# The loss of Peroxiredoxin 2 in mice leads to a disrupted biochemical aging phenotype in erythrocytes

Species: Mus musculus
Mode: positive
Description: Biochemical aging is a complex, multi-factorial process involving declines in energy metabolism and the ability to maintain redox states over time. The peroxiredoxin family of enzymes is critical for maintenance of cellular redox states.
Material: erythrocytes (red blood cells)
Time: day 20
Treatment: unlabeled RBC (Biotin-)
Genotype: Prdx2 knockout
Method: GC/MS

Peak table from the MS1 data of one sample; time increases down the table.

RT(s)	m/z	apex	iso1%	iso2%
426	204.1	6.8e4	-	-
427	281.1	1.0e5	-	-
428	208.1	1.4e5	-	-
429	299.1	6.6e4	-	-
429	96.2	7.5e4	-	-
430	132.9	7.4e4	-	-
432	281.3	7.2e4	-	-
433	192.1	8.1e4	-	-
435	76.9	1.8e5	-	-
435	96.1	7.0e4	-	-
436	146.1	8.3e4	-	-
437	191.0	9.1e4	-	-
437	71.8	7.6e4	-	-
437	78.1	6.9e4	-	-
437	72.5	2.0e5	-	-
437	373.0	6.6e4	-	-
438	96.4	6.6e4	-	-
439	114.1	9.5e4	-	-
439	269.2	1.3e5	-	-
439	270.2	1.0e5	25	-
439	59.1	8.4e4	-	-
440	209.1	9.3e4	-	-
440	208.1	1.6e5	-	-
440	74.1	7.1e4	-	-
441	281.2	1.2e5	-	-
441	191.2	8.4e4	-	-
442	95.5	6.6e4	-	-
443	243.2	6.6e4	-	-
443	133.1	8.7e4	18	-
443	206.4	1.1e5	-	-
443	244.2	8.3e4	-	-
444	124.7	2.4e5	-	-
444	110.1	1.8e5	-	-
444	96.1	1.2e5	-	-
444	81.4	8.2e4	-	-
444	70.0	7.6e4	-	-
444	98.2	7.0e4	-	-
444	56.1	2.4e5	-	-
444	124.1	1.3e5	-	-
444	74.2	1.2e5	-	-
444	69.0	1.1e5	-	-
444	68.0	1.1e5	-	-
444	55.1	1.0e5	-	-
444	70.3	8.0e4	-	-
444	59.1	7.6e4	-	-
444	82.1	7.1e4	-	-
446	282.2	7.0e4	-	-
447	72.4	2.2e5	-	-
447	248.1	1.9e5	20	21
447	174.2	1.3e5	-	-
447	146.3	6.8e4	-	-
447	99.9	6.8e4	-	-
449	281.2	1.3e5	31	-
450	146.8	2.5e5	-	-
452	149.1	6.9e4	15	-
453	209.1	7.3e4	-	-
453	96.3	6.9e4	-	-
453	133.1	6.5e4	-	-
454	77.2	9.8e4	-	-
454	96.0	8.8e4	-	-
455	281.1	1.0e5	-	-
456	206.2	9.3e4	-	-
456	96.3	8.1e4	-	-
456	146.8	2.5e5	-	-
457	72.4	1.1e5	-	-
457	191.1	8.0e4	-	-
458	281.2	7.3e4	-	-
458	209.1	8.1e4	-	-
459	252.2	1.4e5	-	-
459	133.1	1.0e5	-	-
459	174.2	6.8e4	-	-
459	75.2	1.3e5	-	-
459	145.9	9.5e4	-	-
460	188.2	8.7e4	-	-
460	70.0	7.6e4	-	-
460	146.3	1.3e5	-	-
460	69.0	1.1e5	-	-
460	280.9	8.6e4	-	-
461	163.2	1.7e5	-	-
461	162.9	1.3e5	-	-
463	76.0	8.2e4	-	-
464	58.1	1.2e5	-	-
464	192.2	7.0e4	-	-
465	71.1	2.8e5	-	-
465	72.3	3.5e5	-	-
465	282.1	2.2e5	-	-
465	131.2	8.4e4	-	-
465	415.1	8.1e4	-	-
465	326.9	2.2e5	26	21
465	148.2	1.9e5	-	-
465	74.1	1.6e5	-	-
465	283.2	1.3e5	28	-
465	69.9	8.2e4	-	-
465	145.6	7.9e4	-	-
465	340.9	7.6e4	-	-
465	149.2	7.6e4	-	-
465	221.1	7.4e4	-	-
465	325.1	6.5e4	-	-
465	68.8	6.7e4	-	-
466	96.2	9.5e4	-	-
467	206.3	7.2e4	-	-
468	251.2	1.0e5	-	-
468	131.0	9.7e4	-	-
468	150.2	9.1e4	-	-
468	265.1	1.4e5	-	-
468	130.6	7.1e4	-	-
468	71.2	6.4e4	-	-
469	146.2	1.7e5	-	-
469	84.2	9.2e4	-	-
469	72.3	3.1e5	-	-
469	79.1	2.2e5	-	-
469	89.1	1.3e5	-	-
469	221.2	1.1e5	-	-
469	117.1	9.8e4	-	-
469	353.2	9.7e4	-	-
469	66.1	9.0e4	-	-
469	76.3	8.8e4	-	-
470	105.1	3.5e5	-	-
470	78.0	3.3e5	-	-
470	65.0	2.7e5	-	-
470	104.1	1.8e5	-	-
470	55.0	1.7e5	-	-
470	285.1	1.6e5	-	-
470	283.1	1.5e5	-	-
470	369.1	1.4e5	35	-
470	168.0	1.3e5	-	-
470	69.1	1.3e5	-	-
470	56.2	1.3e5	-	-
470	189.2	1.0e5	-	-
470	115.0	9.8e4	-	-
470	134.1	8.7e4	-	-
470	106.2	8.4e4	-	-
470	119.1	7.8e4	-	-
470	284.2	7.8e4	-	-
470	51.2	7.7e4	-	-
470	119.9	6.5e4	-	-
470	208.1	1.4e5	-	-
470	145.8	1.0e5	-	-
470	55.4	9.0e4	-	-
470	76.0	9.0e4	-	-
470	103.3	8.7e4	-	-
470	206.0	8.0e4	-	-
470	267.1	7.6e4	-	-
470	50.4	7.3e4	-	-
470	70.1	6.7e4	-	-
470	193.1	8.3e4	-	-
472	170.1	2.4e5	-	-
472	146.3	1.9e5	-	-
472	191.1	1.9e5	-	-
472	175.2	8.3e4	-	-
472	145.2	7.7e4	-	-
473	189.2	2.5e5	-	-
473	72.0	2.4e5	-	-
473	145.7	2.2e5	-	-
473	133.1	2.0e5	-	-
473	245.1	2.0e5	27	-
473	101.0	1.6e5	-	-
473	190.2	1.4e5	-	-
473	55.1	1.3e5	-	-
473	221.1	1.1e5	-	-
473	131.0	1.0e5	-	-
473	175.1	9.6e4	21	-
473	217.2	7.4e4	-	-
473	263.1	7.4e4	-	-
473	174.4	7.1e4	-	-
473	71.0	6.9e4	-	-
473	55.3	1.4e5	-	-
473	117.0	9.1e4	-	-
473	188.4	9.1e4	-	-
473	265.2	7.1e4	-	-
473	56.1	6.6e4	-	-
474	95.9	7.4e4	-	-
474	209.1	9.7e4	-	-
476	132.8	7.3e4	-	-
478	69.1	1.0e5	-	-
478	133.1	1.1e5	-	-
478	299.1	6.6e4	-	-
479	191.1	1.4e5	-	-
480	72.1	7.4e4	-	-
480	68.8	7.8e4	-	-
480	96.3	6.9e4	-	-
481	146.6	1.5e5	-	-
482	146.6	9.2e4	-	-
483	209.1	9.0e4	-	-
484	192.0	8.8e4	-	-
484	72.3	3.1e5	-	-
484	208.2	2.2e5	-	-
484	299.2	8.7e4	-	-
484	91.2	7.9e4	-	-
484	178.2	6.9e4	-	-
484	268.2	6.5e4	-	-
484	270.2	2.9e5	28	19
484	194.2	2.4e5	-	-
484	148.1	2.3e5	-	-
484	133.0	1.5e5	-	-
484	76.1	1.4e5	-	-
484	146.0	1.1e5	-	-
484	103.0	8.7e4	-	-
484	179.1	8.5e4	-	-
484	103.9	8.2e4	-	-
